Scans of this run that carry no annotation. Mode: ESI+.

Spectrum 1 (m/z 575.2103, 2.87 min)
MZ=366.124|INT=34
MZ=365.134|INT=100
MZ=337.100|INT=86
MZ=337.041|INT=17
MZ=262.100|INT=16
MZ=261.106|INT=30
MZ=233.077|INT=21
MZ=175.095|INT=16
MZ=155.078|INT=18
MZ=103.042|INT=15

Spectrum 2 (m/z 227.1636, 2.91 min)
MZ=227.160|INT=85
MZ=210.154|INT=14
MZ=209.151|INT=100
MZ=209.111|INT=37
MZ=191.142|INT=23
MZ=151.114|INT=24
MZ=127.113|INT=67
MZ=127.080|INT=20
MZ=123.077|INT=18
MZ=109.099|INT=28

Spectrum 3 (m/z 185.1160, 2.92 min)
MZ=185.114|INT=100
MZ=169.077|INT=7
MZ=149.143|INT=5
MZ=139.110|INT=8
MZ=129.063|INT=5
MZ=109.058|INT=5

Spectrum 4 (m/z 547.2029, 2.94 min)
MZ=545.189|INT=8
MZ=390.189|INT=7
MZ=338.102|INT=21
MZ=337.105|INT=100
MZ=262.112|INT=7
MZ=261.108|INT=7
MZ=249.148|INT=7
MZ=234.083|INT=10
MZ=233.075|INT=18
MZ=167.042|INT=7

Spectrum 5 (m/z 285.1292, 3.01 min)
MZ=285.125|INT=100
MZ=283.151|INT=35
MZ=261.095|INT=19
MZ=256.089|INT=18
MZ=251.129|INT=18
MZ=250.136|INT=18
MZ=247.131|INT=25
MZ=183.104|INT=18
MZ=141.121|INT=18
MZ=95.043|INT=17

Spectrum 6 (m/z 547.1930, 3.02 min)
MZ=417.147|INT=4
MZ=365.142|INT=4
MZ=339.173|INT=4
MZ=338.095|INT=11
MZ=337.159|INT=4
MZ=337.104|INT=100
MZ=307.151|INT=7
MZ=291.106|INT=6
MZ=233.069|INT=13
MZ=167.067|INT=5

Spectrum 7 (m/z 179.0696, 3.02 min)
MZ=179.068|INT=100
MZ=163.077|INT=14
MZ=162.064|INT=12
MZ=161.097|INT=12
MZ=161.064|INT=20
MZ=151.109|INT=10
MZ=147.038|INT=13
MZ=119.042|INT=13
MZ=91.052|INT=25

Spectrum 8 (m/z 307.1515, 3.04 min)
MZ=307.148|INT=100
MZ=291.071|INT=5
MZ=265.191|INT=5
MZ=252.100|INT=8
MZ=251.194|INT=5
MZ=249.083|INT=6
MZ=201.127|INT=5
MZ=191.087|INT=5
MZ=145.049|INT=6
MZ=125.096|INT=9

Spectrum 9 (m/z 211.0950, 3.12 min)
MZ=211.092|INT=64
MZ=193.052|INT=13
MZ=169.084|INT=7
MZ=165.085|INT=8
MZ=150.060|INT=8
MZ=149.062|INT=100
MZ=109.066|INT=10
MZ=105.061|INT=10
MZ=105.032|INT=25
MZ=99.030|INT=8

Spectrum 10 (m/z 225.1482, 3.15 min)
MZ=208.136|INT=32
MZ=208.117|INT=21
MZ=207.141|INT=100
MZ=207.091|INT=29
MZ=195.054|INT=18
MZ=149.099|INT=18
MZ=119.094|INT=17
MZ=105.031|INT=16
MZ=99.044|INT=19
MZ=95.087|INT=26

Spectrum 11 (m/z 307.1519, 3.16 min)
MZ=307.148|INT=100
MZ=266.132|INT=5
MZ=247.113|INT=4
MZ=245.071|INT=4
MZ=231.134|INT=4
MZ=229.119|INT=4
MZ=219.072|INT=5
MZ=199.066|INT=4
MZ=180.080|INT=4
MZ=99.082|INT=5

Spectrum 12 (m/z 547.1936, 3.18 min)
MZ=357.116|INT=5
MZ=343.105|INT=9
MZ=338.106|INT=12
MZ=337.104|INT=100
MZ=325.097|INT=5
MZ=307.140|INT=7
MZ=301.098|INT=4
MZ=233.074|INT=7
MZ=233.016|INT=5
MZ=181.048|INT=43

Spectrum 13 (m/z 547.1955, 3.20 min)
MZ=343.103|INT=6
MZ=338.114|INT=21
MZ=337.103|INT=100
MZ=336.991|INT=5
MZ=307.157|INT=5
MZ=267.125|INT=7
MZ=233.074|INT=10
MZ=199.062|INT=6
MZ=183.057|INT=6
MZ=181.054|INT=35

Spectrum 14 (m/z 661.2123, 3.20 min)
MZ=365.124|INT=18
MZ=351.178|INT=27
MZ=343.096|INT=38
MZ=337.106|INT=26
MZ=335.187|INT=26
MZ=321.165|INT=39
MZ=319.110|INT=25
MZ=182.053|INT=14
MZ=181.049|INT=100
MZ=177.054|INT=23

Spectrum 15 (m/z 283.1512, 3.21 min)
MZ=283.151|INT=100
MZ=247.240|INT=8
MZ=238.068|INT=9
MZ=195.172|INT=9
MZ=183.125|INT=10
MZ=181.159|INT=8
MZ=179.139|INT=13
MZ=160.106|INT=8
MZ=91.062|INT=9
MZ=85.066|INT=10

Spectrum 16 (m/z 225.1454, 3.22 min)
MZ=225.143|INT=100
MZ=209.159|INT=29
MZ=209.118|INT=14
MZ=207.139|INT=26
MZ=181.057|INT=14
MZ=167.112|INT=17
MZ=165.093|INT=14
MZ=119.079|INT=19
MZ=96.050|INT=18
MZ=95.084|INT=14

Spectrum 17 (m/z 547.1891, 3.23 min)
MZ=393.856|INT=3
MZ=338.106|INT=20
MZ=337.101|INT=100
MZ=233.076|INT=13
MZ=233.039|INT=8
MZ=205.026|INT=3
MZ=181.046|INT=4
MZ=165.132|INT=4

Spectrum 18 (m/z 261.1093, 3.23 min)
MZ=259.069|INT=35
MZ=247.087|INT=59
MZ=244.133|INT=38
MZ=243.153|INT=89
MZ=221.079|INT=59
MZ=207.093|INT=40
MZ=189.129|INT=62
MZ=183.136|INT=100
MZ=161.094|INT=74
MZ=149.103|INT=34

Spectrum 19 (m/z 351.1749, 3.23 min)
MZ=351.173|INT=100
MZ=349.171|INT=18
MZ=335.219|INT=9
MZ=331.205|INT=7
MZ=289.146|INT=9
MZ=273.117|INT=8
MZ=181.051|INT=11
MZ=173.095|INT=9
MZ=151.092|INT=10
MZ=107.089|INT=7

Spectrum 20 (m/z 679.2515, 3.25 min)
MZ=366.134|INT=24
MZ=366.104|INT=8
MZ=365.136|INT=100
MZ=365.068|INT=7
MZ=365.026|INT=7
MZ=339.183|INT=7
MZ=338.108|INT=10
MZ=337.106|INT=39
MZ=327.083|INT=8
MZ=283.112|INT=7

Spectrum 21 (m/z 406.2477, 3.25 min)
MZ=327.196|INT=40
MZ=243.137|INT=49
MZ=233.109|INT=37
MZ=233.075|INT=100
MZ=209.124|INT=96
MZ=195.118|INT=33
MZ=193.063|INT=33
MZ=192.083|INT=34
MZ=164.079|INT=33
MZ=149.058|INT=37

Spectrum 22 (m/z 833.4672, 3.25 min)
MZ=833.473|INT=100
MZ=831.235|INT=6
MZ=357.089|INT=7
MZ=309.093|INT=6
MZ=293.084|INT=6
MZ=194.128|INT=6
MZ=177.088|INT=7
MZ=173.143|INT=11
MZ=167.075|INT=8
MZ=143.045|INT=7

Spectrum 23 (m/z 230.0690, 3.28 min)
MZ=230.068|INT=94
MZ=215.023|INT=93
MZ=212.097|INT=31
MZ=197.013|INT=52
MZ=178.998|INT=32
MZ=163.028|INT=33
MZ=160.982|INT=23
MZ=150.066|INT=65
MZ=149.059|INT=46
MZ=105.033|INT=100

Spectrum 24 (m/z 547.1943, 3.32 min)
MZ=338.107|INT=21
MZ=337.103|INT=100
MZ=337.008|INT=4
MZ=233.080|INT=16

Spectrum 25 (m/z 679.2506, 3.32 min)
MZ=367.216|INT=4
MZ=367.147|INT=7
MZ=366.137|INT=20
MZ=366.089|INT=3
MZ=365.196|INT=4
MZ=365.135|INT=100
MZ=338.111|INT=9
MZ=337.200|INT=4
MZ=337.101|INT=45
MZ=299.040|INT=4

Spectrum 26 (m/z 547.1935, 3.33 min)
MZ=338.106|INT=23
MZ=337.157|INT=4
MZ=337.102|INT=100
MZ=233.079|INT=16

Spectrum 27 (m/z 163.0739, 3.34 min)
MZ=145.104|INT=14
MZ=133.109|INT=27
MZ=106.037|INT=27
MZ=105.029|INT=100
MZ=98.109|INT=18

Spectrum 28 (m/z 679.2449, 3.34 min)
MZ=367.193|INT=5
MZ=367.129|INT=6
MZ=366.138|INT=19
MZ=365.195|INT=9
MZ=365.134|INT=100
MZ=365.057|INT=4
MZ=339.111|INT=5
MZ=338.105|INT=6
MZ=337.103|INT=41
MZ=125.055|INT=4

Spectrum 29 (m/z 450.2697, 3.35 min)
MZ=433.219|INT=55
MZ=285.070|INT=61
MZ=281.165|INT=80
MZ=255.025|INT=55
MZ=239.130|INT=78
MZ=233.060|INT=62
MZ=213.046|INT=52
MZ=211.978|INT=49
MZ=163.076|INT=67
MZ=133.086|INT=100

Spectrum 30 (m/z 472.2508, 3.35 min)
MZ=470.264|INT=17
MZ=287.095|INT=12
MZ=265.141|INT=61
MZ=265.110|INT=14
MZ=263.090|INT=40
MZ=262.120|INT=39
MZ=261.108|INT=91
MZ=259.097|INT=15
MZ=233.077|INT=100
MZ=209.077|INT=12

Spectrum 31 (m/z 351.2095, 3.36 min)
MZ=351.211|INT=100
MZ=349.193|INT=11
MZ=334.205|INT=5
MZ=333.210|INT=7
MZ=310.161|INT=4
MZ=247.170|INT=5
MZ=247.127|INT=4
MZ=235.058|INT=5
MZ=207.114|INT=4
MZ=171.130|INT=6

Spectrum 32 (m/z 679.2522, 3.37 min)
MZ=367.208|INT=9
MZ=366.201|INT=5
MZ=366.135|INT=32
MZ=365.137|INT=100
MZ=363.190|INT=5
MZ=338.093|INT=10
MZ=337.102|INT=56
MZ=337.029|INT=6
MZ=335.186|INT=11
MZ=315.181|INT=4

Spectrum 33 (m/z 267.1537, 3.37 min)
MZ=265.102|INT=68
MZ=249.135|INT=96
MZ=227.099|INT=52
MZ=219.104|INT=49
MZ=203.145|INT=63
MZ=153.090|INT=100
MZ=129.060|INT=72
MZ=109.103|INT=71
MZ=97.061|INT=48
MZ=91.053|INT=78

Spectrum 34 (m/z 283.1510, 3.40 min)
MZ=283.149|INT=100
MZ=281.169|INT=41
MZ=265.200|INT=32
MZ=265.146|INT=45
MZ=247.131|INT=32
MZ=223.140|INT=55
MZ=223.110|INT=53
MZ=145.119|INT=33
MZ=135.121|INT=30
MZ=125.098|INT=40

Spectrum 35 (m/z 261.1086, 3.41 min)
MZ=261.107|INT=100
MZ=245.173|INT=6
MZ=231.058|INT=8
MZ=228.170|INT=5
MZ=227.045|INT=5
MZ=215.004|INT=5
MZ=183.132|INT=6
MZ=169.114|INT=5
MZ=143.108|INT=6
MZ=125.099|INT=6

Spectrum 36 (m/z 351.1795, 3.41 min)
MZ=351.180|INT=100
MZ=349.186|INT=13
MZ=349.130|INT=7
MZ=307.140|INT=11
MZ=293.129|INT=13
MZ=277.109|INT=8
MZ=276.151|INT=7
MZ=236.091|INT=8
MZ=235.091|INT=22
MZ=191.063|INT=6

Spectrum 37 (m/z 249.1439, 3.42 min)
MZ=233.137|INT=56
MZ=221.073|INT=100
MZ=220.083|INT=89
MZ=181.095|INT=77
MZ=175.079|INT=75
MZ=165.090|INT=56
MZ=165.055|INT=80
MZ=160.969|INT=54
MZ=151.073|INT=49
MZ=150.080|INT=73

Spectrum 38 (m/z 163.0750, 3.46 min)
MZ=163.078|INT=100
MZ=105.032|INT=47
MZ=105.008|INT=4

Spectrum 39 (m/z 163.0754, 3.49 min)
MZ=163.077|INT=100
MZ=105.030|INT=25

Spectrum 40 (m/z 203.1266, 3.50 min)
MZ=203.124|INT=100
MZ=186.109|INT=6
MZ=185.126|INT=5
MZ=185.099|INT=4
MZ=174.060|INT=6
MZ=140.105|INT=9
MZ=139.104|INT=5
MZ=121.100|INT=4
MZ=97.058|INT=5
MZ=93.068|INT=3

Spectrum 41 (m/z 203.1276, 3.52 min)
MZ=203.131|INT=100
MZ=187.132|INT=20
MZ=179.076|INT=23
MZ=174.048|INT=12
MZ=167.105|INT=16
MZ=149.100|INT=7
MZ=139.101|INT=18
MZ=121.100|INT=14
MZ=99.084|INT=15
MZ=97.094|INT=11

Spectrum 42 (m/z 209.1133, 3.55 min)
MZ=209.112|INT=100
MZ=193.167|INT=4
MZ=190.122|INT=4
MZ=153.079|INT=4
MZ=149.059|INT=64
MZ=149.009|INT=4
MZ=135.080|INT=4
MZ=128.084|INT=6
MZ=105.033|INT=12
MZ=99.087|INT=4

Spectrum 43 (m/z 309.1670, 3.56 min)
MZ=309.166|INT=100
MZ=307.214|INT=7
MZ=307.184|INT=11
MZ=291.189|INT=7
MZ=209.118|INT=6
MZ=195.088|INT=6
MZ=183.095|INT=6
MZ=173.135|INT=7
MZ=133.061|INT=7
MZ=100.985|INT=6

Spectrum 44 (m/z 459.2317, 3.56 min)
MZ=443.202|INT=27
MZ=285.017|INT=23
MZ=282.074|INT=25
MZ=275.080|INT=33
MZ=251.133|INT=22
MZ=249.147|INT=100
MZ=249.103|INT=33
MZ=233.072|INT=64
MZ=132.106|INT=22
MZ=89.066|INT=21

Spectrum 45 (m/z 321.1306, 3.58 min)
MZ=319.126|INT=100
MZ=259.138|INT=66
MZ=253.042|INT=75
MZ=233.115|INT=70
MZ=207.083|INT=83
MZ=207.020|INT=79
MZ=155.082|INT=87
MZ=145.033|INT=67
MZ=113.090|INT=83
MZ=107.040|INT=79

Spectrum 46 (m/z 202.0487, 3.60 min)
MZ=202.046|INT=100
MZ=185.115|INT=11
MZ=183.101|INT=11
MZ=178.988|INT=15
MZ=163.021|INT=17
MZ=154.046|INT=11
MZ=147.109|INT=22

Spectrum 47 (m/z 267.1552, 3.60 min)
MZ=267.152|INT=100
MZ=251.159|INT=10
MZ=249.107|INT=20
MZ=247.118|INT=11
MZ=183.107|INT=12
MZ=179.086|INT=11
MZ=169.101|INT=11
MZ=99.044|INT=14
MZ=95.087|INT=13
MZ=93.059|INT=14

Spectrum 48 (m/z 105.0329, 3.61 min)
MZ=105.072|INT=13
MZ=105.035|INT=100
MZ=104.998|INT=18

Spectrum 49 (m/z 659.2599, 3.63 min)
MZ=349.193|INT=9
MZ=347.133|INT=7
MZ=343.100|INT=35
MZ=307.157|INT=9
MZ=281.162|INT=9
MZ=237.111|INT=8
MZ=205.060|INT=6
MZ=199.052|INT=7
MZ=181.049|INT=100
MZ=107.049|INT=12

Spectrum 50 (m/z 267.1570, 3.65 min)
MZ=249.098|INT=69
MZ=225.156|INT=100
MZ=209.123|INT=85
MZ=209.093|INT=68
MZ=205.067|INT=88
MZ=189.129|INT=75
MZ=121.098|INT=72
MZ=113.130|INT=93
MZ=107.087|INT=71
MZ=93.062|INT=68

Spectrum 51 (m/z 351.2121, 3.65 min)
MZ=349.186|INT=100
MZ=334.195|INT=23
MZ=333.207|INT=40
MZ=331.127|INT=26
MZ=315.184|INT=24
MZ=285.051|INT=26
MZ=217.075|INT=22
MZ=152.059|INT=23
MZ=133.104|INT=22
MZ=112.084|INT=25

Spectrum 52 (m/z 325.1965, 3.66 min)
MZ=325.194|INT=100
MZ=323.183|INT=66
MZ=323.151|INT=42
MZ=247.249|INT=30
MZ=221.093|INT=31
MZ=193.103|INT=27
MZ=167.103|INT=31
MZ=161.096|INT=45
MZ=149.063|INT=24
MZ=105.008|INT=30

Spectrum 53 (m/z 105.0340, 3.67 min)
MZ=105.036|INT=100
MZ=98.528|INT=15

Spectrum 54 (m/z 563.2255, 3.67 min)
MZ=561.237|INT=4
MZ=471.313|INT=4
MZ=339.100|INT=8
MZ=338.108|INT=18
MZ=337.104|INT=100
MZ=335.181|INT=5
MZ=251.117|INT=5
MZ=250.111|INT=8
MZ=249.105|INT=22
MZ=161.063|INT=4

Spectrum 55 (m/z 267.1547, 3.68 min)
MZ=267.154|INT=100
MZ=251.193|INT=8
MZ=251.124|INT=14
MZ=233.044|INT=8
MZ=231.123|INT=11
MZ=197.113|INT=14
MZ=191.099|INT=8
MZ=173.133|INT=8
MZ=107.051|INT=9
MZ=97.066|INT=9

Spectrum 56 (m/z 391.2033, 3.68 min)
MZ=391.206|INT=30
MZ=389.248|INT=100
MZ=389.163|INT=15
MZ=373.172|INT=9
MZ=359.143|INT=12
MZ=238.029|INT=8
MZ=233.082|INT=9
MZ=227.129|INT=18
MZ=183.059|INT=8
MZ=163.092|INT=8

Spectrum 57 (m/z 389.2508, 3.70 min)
MZ=389.247|INT=100
MZ=387.113|INT=8
MZ=370.136|INT=6
MZ=369.128|INT=11
MZ=351.118|INT=7
MZ=351.087|INT=7
MZ=276.071|INT=5
MZ=245.131|INT=6
MZ=227.132|INT=5
MZ=219.061|INT=6

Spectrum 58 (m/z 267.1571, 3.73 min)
MZ=267.154|INT=100
MZ=231.023|INT=7
MZ=226.177|INT=7
MZ=225.189|INT=8
MZ=225.089|INT=7
MZ=209.101|INT=7
MZ=205.156|INT=7
MZ=197.125|INT=7
MZ=185.101|INT=9
MZ=125.052|INT=9

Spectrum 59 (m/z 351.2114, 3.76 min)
MZ=351.212|INT=100
MZ=349.197|INT=12
MZ=349.156|INT=9
MZ=333.214|INT=4
MZ=237.100|INT=2
MZ=211.129|INT=4
MZ=195.053|INT=2
MZ=182.064|INT=2
MZ=91.057|INT=2
MZ=81.068|INT=2

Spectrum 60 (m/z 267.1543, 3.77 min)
MZ=267.155|INT=100
MZ=256.133|INT=6
MZ=251.164|INT=6
MZ=247.085|INT=6
MZ=225.114|INT=7
MZ=225.030|INT=7
MZ=179.105|INT=7
MZ=149.061|INT=8
MZ=131.086|INT=6
MZ=121.078|INT=6

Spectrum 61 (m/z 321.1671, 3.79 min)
MZ=321.162|INT=100
MZ=319.136|INT=18
MZ=271.109|INT=24
MZ=249.126|INT=24
MZ=245.162|INT=21
MZ=235.058|INT=18
MZ=211.031|INT=19
MZ=197.099|INT=20
MZ=151.107|INT=22
MZ=135.116|INT=17

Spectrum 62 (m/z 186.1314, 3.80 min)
MZ=186.128|INT=100
MZ=181.125|INT=68
MZ=181.075|INT=35
MZ=181.008|INT=24
MZ=168.107|INT=31
MZ=163.100|INT=26
MZ=163.089|INT=27
MZ=121.066|INT=27
MZ=99.082|INT=26
MZ=97.086|INT=26

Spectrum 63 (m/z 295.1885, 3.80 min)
MZ=293.179|INT=30
MZ=293.137|INT=37
MZ=215.027|INT=39
MZ=209.117|INT=100
MZ=208.067|INT=34
MZ=183.132|INT=31
MZ=163.100|INT=29
MZ=141.089|INT=31
MZ=98.076|INT=28
MZ=93.070|INT=37

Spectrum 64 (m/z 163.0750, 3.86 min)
MZ=163.077|INT=100
MZ=122.101|INT=7
MZ=105.039|INT=25
MZ=105.023|INT=17

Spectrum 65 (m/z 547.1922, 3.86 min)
MZ=339.116|INT=3
MZ=338.104|INT=28
MZ=337.104|INT=100
MZ=335.188|INT=8
MZ=335.158|INT=4
MZ=233.073|INT=11

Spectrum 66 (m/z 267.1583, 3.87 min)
MZ=265.134|INT=64
MZ=249.113|INT=80
MZ=215.025|INT=100
MZ=208.133|INT=57
MZ=171.031|INT=56
MZ=163.111|INT=64
MZ=143.070|INT=65
MZ=123.042|INT=63
MZ=121.108|INT=84
MZ=105.035|INT=85

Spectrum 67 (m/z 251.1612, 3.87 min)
MZ=251.162|INT=100
MZ=247.093|INT=7
MZ=235.135|INT=7
MZ=217.085|INT=7
MZ=193.122|INT=9
MZ=177.121|INT=12
MZ=166.082|INT=8
MZ=163.086|INT=12
MZ=143.114|INT=8
MZ=138.067|INT=6

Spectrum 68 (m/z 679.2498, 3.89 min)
MZ=367.207|INT=5
MZ=366.139|INT=25
MZ=365.134|INT=100
MZ=338.110|INT=11
MZ=337.103|INT=57
MZ=335.181|INT=3
MZ=131.087|INT=3

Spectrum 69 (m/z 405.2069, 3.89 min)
MZ=388.203|INT=29
MZ=387.203|INT=100
MZ=245.126|INT=68
MZ=228.122|INT=32
MZ=227.126|INT=89
MZ=217.108|INT=40
MZ=209.113|INT=27
MZ=199.092|INT=55
MZ=189.110|INT=43
MZ=149.098|INT=26

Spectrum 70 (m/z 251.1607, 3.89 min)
MZ=251.162|INT=100
MZ=249.150|INT=14
MZ=233.155|INT=8
MZ=233.128|INT=14
MZ=197.980|INT=12
MZ=185.047|INT=13
MZ=179.105|INT=7
MZ=167.114|INT=11
MZ=155.070|INT=13
MZ=95.047|INT=17

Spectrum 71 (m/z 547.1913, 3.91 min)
MZ=338.097|INT=10
MZ=337.102|INT=100
MZ=335.169|INT=4
MZ=234.088|INT=4
MZ=233.076|INT=17

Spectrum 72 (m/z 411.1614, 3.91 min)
MZ=411.163|INT=100
MZ=409.249|INT=9
MZ=393.217|INT=9
MZ=377.232|INT=10
MZ=352.143|INT=15
MZ=351.142|INT=10
MZ=351.099|INT=14
MZ=265.147|INT=9
MZ=243.117|INT=11
MZ=182.087|INT=10

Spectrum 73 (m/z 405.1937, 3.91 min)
MZ=405.188|INT=100
MZ=386.214|INT=42
MZ=369.197|INT=24
MZ=269.141|INT=29
MZ=253.175|INT=27
MZ=217.142|INT=30
MZ=210.121|INT=27
MZ=201.147|INT=22
MZ=193.116|INT=24
MZ=131.054|INT=24

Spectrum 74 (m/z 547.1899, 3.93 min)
MZ=453.095|INT=8
MZ=339.112|INT=11
MZ=338.108|INT=26
MZ=337.106|INT=100
MZ=337.070|INT=24
MZ=307.149|INT=8
MZ=262.102|INT=12
MZ=261.110|INT=16
MZ=234.076|INT=9
MZ=233.074|INT=9

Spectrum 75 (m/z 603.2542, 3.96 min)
MZ=567.313|INT=4
MZ=366.135|INT=22
MZ=365.132|INT=100
MZ=365.049|INT=6
MZ=337.078|INT=5
MZ=292.150|INT=4
MZ=291.157|INT=5
MZ=290.150|INT=5
MZ=261.109|INT=17
MZ=245.011|INT=4

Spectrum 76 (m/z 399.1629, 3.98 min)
MZ=345.260|INT=18
MZ=337.134|INT=22
MZ=293.102|INT=28
MZ=241.137|INT=17
MZ=233.110|INT=21
MZ=223.140|INT=15
MZ=183.102|INT=19
MZ=167.092|INT=14
MZ=161.087|INT=20
MZ=149.060|INT=100

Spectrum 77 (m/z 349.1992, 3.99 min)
MZ=347.172|INT=90
MZ=347.135|INT=56
MZ=293.203|INT=60
MZ=287.100|INT=55
MZ=261.142|INT=49
MZ=219.073|INT=100
MZ=196.057|INT=60
MZ=189.128|INT=59
MZ=175.071|INT=53
MZ=93.065|INT=53

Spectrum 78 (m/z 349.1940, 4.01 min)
MZ=349.197|INT=100
MZ=347.169|INT=26
MZ=311.207|INT=15
MZ=261.072|INT=16
MZ=247.173|INT=15
MZ=231.131|INT=13
MZ=221.081|INT=16
MZ=193.059|INT=17
MZ=167.113|INT=19
MZ=113.074|INT=13

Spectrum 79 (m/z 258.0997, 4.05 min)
MZ=258.099|INT=45
MZ=241.140|INT=25
MZ=240.122|INT=44
MZ=215.017|INT=92
MZ=197.013|INT=50
MZ=179.003|INT=49
MZ=164.072|INT=81
MZ=163.076|INT=100
MZ=160.993|INT=40
MZ=105.031|INT=52

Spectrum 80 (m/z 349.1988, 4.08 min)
MZ=347.181|INT=64
MZ=333.214|INT=96
MZ=330.106|INT=68
MZ=317.181|INT=66
MZ=312.205|INT=95
MZ=251.078|INT=100
MZ=245.067|INT=72
MZ=225.124|INT=83
MZ=209.089|INT=66
MZ=203.113|INT=78

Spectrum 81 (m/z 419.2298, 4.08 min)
MZ=417.186|INT=30
MZ=401.217|INT=74
MZ=399.144|INT=29
MZ=357.120|INT=38
MZ=261.107|INT=100
MZ=246.160|INT=33
MZ=245.132|INT=41
MZ=231.113|INT=39
MZ=178.083|INT=35
MZ=125.099|INT=32

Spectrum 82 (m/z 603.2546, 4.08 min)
MZ=366.141|INT=21
MZ=365.135|INT=100
MZ=365.051|INT=5
MZ=363.191|INT=4
MZ=262.112|INT=7
MZ=261.107|INT=24

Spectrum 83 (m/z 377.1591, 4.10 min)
MZ=313.090|INT=7
MZ=295.084|INT=26
MZ=277.075|INT=6
MZ=259.103|INT=7
MZ=258.100|INT=100
MZ=215.018|INT=8
MZ=197.079|INT=8
MZ=197.013|INT=6
MZ=179.003|INT=9
MZ=160.990|INT=8

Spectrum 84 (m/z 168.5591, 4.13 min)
MZ=151.106|INT=16
MZ=127.072|INT=12
MZ=109.099|INT=32
MZ=106.035|INT=22
MZ=105.035|INT=100
MZ=105.001|INT=19

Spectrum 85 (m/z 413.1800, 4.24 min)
MZ=411.189|INT=20
MZ=379.241|INT=23
MZ=307.116|INT=27
MZ=295.152|INT=38
MZ=247.112|INT=18
MZ=177.086|INT=20
MZ=175.113|INT=32
MZ=150.064|INT=21
MZ=149.060|INT=100
MZ=133.103|INT=17

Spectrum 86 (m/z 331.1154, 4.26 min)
MZ=331.113|INT=100
MZ=329.199|INT=2
MZ=311.160|INT=2
MZ=295.234|INT=2
MZ=277.225|INT=2
MZ=249.165|INT=2
MZ=213.054|INT=2
MZ=174.114|INT=2
MZ=149.059|INT=28
MZ=149.023|INT=2

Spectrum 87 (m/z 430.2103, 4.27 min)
MZ=415.227|INT=46
MZ=415.161|INT=8
MZ=397.225|INT=16
MZ=295.140|INT=5
MZ=245.136|INT=100
MZ=227.125|INT=79
MZ=189.109|INT=17
MZ=171.091|INT=5
MZ=125.092|INT=13
MZ=97.102|INT=6

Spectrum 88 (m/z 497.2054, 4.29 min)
MZ=495.255|INT=6
MZ=495.197|INT=5
MZ=461.336|INT=5
MZ=437.172|INT=10
MZ=289.183|INT=4
MZ=262.113|INT=13
MZ=261.112|INT=100
MZ=260.100|INT=21
MZ=259.094|INT=89
MZ=259.031|INT=9

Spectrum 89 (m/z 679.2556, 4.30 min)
MZ=366.135|INT=21
MZ=365.133|INT=100
MZ=338.110|INT=16
MZ=338.065|INT=3
MZ=337.105|INT=42
MZ=335.206|INT=4
MZ=223.130|INT=4
MZ=95.076|INT=4

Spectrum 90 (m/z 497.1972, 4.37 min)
MZ=497.197|INT=31
MZ=495.263|INT=9
MZ=377.163|INT=10
MZ=337.109|INT=9
MZ=275.126|INT=7
MZ=262.121|INT=10
MZ=262.101|INT=6
MZ=261.107|INT=100
MZ=235.129|INT=9
MZ=175.110|INT=6

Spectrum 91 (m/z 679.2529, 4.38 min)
MZ=367.216|INT=6
MZ=367.149|INT=7
MZ=366.136|INT=30
MZ=365.133|INT=100
MZ=353.223|INT=4
MZ=351.219|INT=14
MZ=351.188|INT=6
MZ=338.111|INT=9
MZ=337.102|INT=50
MZ=337.027|INT=8

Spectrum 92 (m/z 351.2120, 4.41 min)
MZ=351.211|INT=100
MZ=349.237|INT=8
MZ=349.194|INT=21
MZ=349.166|INT=6
MZ=313.149|INT=7
MZ=275.114|INT=6
MZ=205.157|INT=6
MZ=189.125|INT=6
MZ=167.099|INT=6
MZ=85.108|INT=6

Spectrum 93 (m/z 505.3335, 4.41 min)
MZ=505.332|INT=100
MZ=503.319|INT=9
MZ=486.296|INT=12
MZ=453.244|INT=10
MZ=341.179|INT=9
MZ=267.153|INT=15
MZ=265.136|INT=15
MZ=261.105|INT=13
MZ=227.128|INT=12
MZ=121.095|INT=11

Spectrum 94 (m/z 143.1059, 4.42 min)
MZ=143.103|INT=100
MZ=125.099|INT=4
MZ=115.078|INT=6
MZ=107.078|INT=11
MZ=97.088|INT=5

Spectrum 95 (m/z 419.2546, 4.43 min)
MZ=417.227|INT=51
MZ=417.180|INT=100
MZ=403.232|INT=30
MZ=401.287|INT=27
MZ=401.231|INT=29
MZ=399.238|INT=33
MZ=261.117|INT=57
MZ=250.038|INT=27
MZ=233.078|INT=30
MZ=153.083|INT=35

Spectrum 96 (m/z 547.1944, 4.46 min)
MZ=351.218|INT=4
MZ=338.110|INT=33
MZ=338.058|INT=3
MZ=338.003|INT=4
MZ=337.105|INT=100
MZ=307.162|INT=8
MZ=261.113|INT=4
MZ=233.076|INT=16
MZ=221.087|INT=4
MZ=154.961|INT=3

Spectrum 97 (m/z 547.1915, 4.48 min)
MZ=338.107|INT=23
MZ=337.105|INT=100
MZ=337.016|INT=4
MZ=335.176|INT=3
MZ=309.176|INT=3
MZ=262.109|INT=4
MZ=261.114|INT=5
MZ=233.079|INT=17
MZ=138.095|INT=3

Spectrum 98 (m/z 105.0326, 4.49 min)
MZ=105.067|INT=4
MZ=105.033|INT=100
MZ=105.008|INT=43
MZ=104.988|INT=24

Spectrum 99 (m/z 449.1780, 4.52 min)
MZ=449.173|INT=100
MZ=447.276|INT=4
MZ=447.240|INT=4
MZ=429.259|INT=6
MZ=333.095|INT=12
MZ=279.140|INT=4
MZ=259.162|INT=4
MZ=249.144|INT=4
MZ=233.068|INT=5
MZ=227.124|INT=4

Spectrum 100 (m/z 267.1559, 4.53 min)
MZ=267.155|INT=100
MZ=249.134|INT=13
MZ=193.126|INT=12
MZ=167.999|INT=8
MZ=155.111|INT=11
MZ=125.065|INT=11
MZ=123.042|INT=8
MZ=121.053|INT=10
MZ=119.093|INT=10
MZ=99.049|INT=9

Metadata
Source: Homo sapiens
Instrument: maXis
Run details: clinical group: deceased; material: skin swab; method: reverse phase C18, positive ESI, maXis II; treatment: decomposition of donor body outdoors; extract: 80% methanol
Data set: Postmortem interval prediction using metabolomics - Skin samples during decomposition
